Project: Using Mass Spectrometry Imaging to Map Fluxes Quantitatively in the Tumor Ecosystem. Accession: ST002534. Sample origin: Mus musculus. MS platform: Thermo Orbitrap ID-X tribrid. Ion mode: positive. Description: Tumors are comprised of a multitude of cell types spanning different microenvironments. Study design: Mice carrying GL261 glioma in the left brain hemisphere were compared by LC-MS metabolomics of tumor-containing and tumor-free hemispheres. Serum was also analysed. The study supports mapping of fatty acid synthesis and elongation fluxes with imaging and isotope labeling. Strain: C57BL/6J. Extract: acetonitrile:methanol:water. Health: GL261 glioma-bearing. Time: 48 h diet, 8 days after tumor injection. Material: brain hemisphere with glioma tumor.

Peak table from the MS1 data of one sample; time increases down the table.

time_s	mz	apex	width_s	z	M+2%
862	131.118	7.2e3	12	-	-
862	190.107	6.9e3	10	-	-
862	100.076	6.4e3	10	-	-
862	84.044	5.5e3	22	-	-
862	103.075	5.2e3	14	-	-
862	80.049	5.1e3	12	-	-
862	130.967	4.2e3	38	-	-
862	113.107	3.8e3	14	-	-
862	130.086	3.2e3	14	-	-
862	152.082	2.7e3	20	-	-
862	216.011	2.3e3	54	-	-
862	103.131	1.9e3	113	-	-
862	221.017	1.3e3	22	-	-
862	184.133	1.1e3	18	-	-
862	95.996	1.0e3	10	-	-
864	179.061	1.5e4	66	-	-
864	112.051	8.4e3	26	-	-
864	116.071	5.2e3	14	-	-
864	99.055	5.2e3	26	-	-
864	143.040	4.7e3	22	-	-
864	105.055	4.2e3	16	-	-
864	772.772	4.1e3	105	-	-
864	130.050	3.9e3	56	-	-
864	86.096	3.8e3	18	-	-
864	109.076	2.5e3	14	-	-
864	126.066	2.4e3	32	-	-
864	520.816	2.3e3	46	-	-
864	161.096	2.0e3	58	-	-
864	640.785	1.9e3	26	-	-
864	410.041	1.9e3	52	-	-
864	196.133	1.6e3	20	-	-
864	252.137	1.4e3	16	-	-
864	375.920	1.3e3	34	-	-
864	174.128	1.3e3	32	-	-
866	212.092	4.8e4	16	-	-
866	352.929	1.8e4	46	-	-
866	277.972	7.6e3	24	-	-
866	95.060	4.8e3	38	-	-
866	396.890	2.7e3	14	-	-
866	136.076	2.6e3	46	-	-
866	538.827	2.0e3	20	-	-
866	242.913	1.9e3	52	-	-
866	276.926	1.9e3	64	-	-
866	237.993	1.4e3	30	-	-
866	440.853	1.4e3	28	-	-
866	131.162	1.1e3	16	-	-
868	120.024	5.8e3	8	-	-
868	83.060	5.4e3	12	-	-
868	97.076	3.0e3	12	-	-
868	95.049	1.5e3	30	-	-
868	186.076	1.4e3	12	-	-
868	196.080	1.3e3	20	-	-
870	114.091	7.3e3	8	-	-
870	123.080	4.9e3	20	-	-
870	141.066	2.0e3	62	-	-
870	376.921	1.8e3	42	-	-
870	238.935	1.6e3	42	-	-
870	155.081	1.2e3	12	-	-
872	131.118	8.1e3	38	-	-
872	144.066	4.7e3	54	-	-
872	97.991	4.3e3	18	-	-
872	96.044	3.8e3	18	-	-
872	257.038	2.1e3	56	-	-
872	181.122	1.5e3	16	-	-
872	179.107	1.3e3	16	-	-
872	415.901	1.3e3	18	-	-
874	123.055	4.1e4	22	-	-
874	130.159	1.3e4	20	-	-
874	173.478	9.3e3	18	-	-
874	161.050	6.7e3	18	-	-
874	80.049	5.8e3	8	-	-
874	113.107	4.9e3	22	-	-
874	113.071	4.4e3	28	-	-
874	199.180	4.0e3	42	-	-
874	145.985	3.7e3	18	-	-
874	139.095	2.1e3	70	-	-
874	204.089	1.9e3	46	-	-
874	638.809	1.6e3	36	-	-
876	398.875	1.6e4	125	-	-
876	114.091	8.2e3	12	-	-
876	130.966	5.2e3	18	-	-
876	89.060	5.1e3	18	-	-
876	86.096	4.4e3	18	-	-
876	137.046	4.1e3	44	-	-
876	105.055	3.9e3	40	-	-
876	74.060	3.7e3	16	-	-
876	123.100	3.5e3	32	-	-
876	152.082	3.2e3	16	-	-
876	138.034	3.1e3	54	-	-
876	118.086	2.9e3	22	-	-
876	111.080	2.7e3	54	-	-
876	167.107	2.4e3	28	-	-
876	259.117	2.1e3	48	-	-
876	153.066	2.0e3	40	-	-
876	294.155	1.7e3	10	-	-
876	169.097	1.4e3	14	-	-
876	152.107	1.4e3	44	-	-
876	149.060	1.3e3	12	-	-
878	126.055	5.5e3	26	-	-
878	772.788	2.9e3	22	-	-
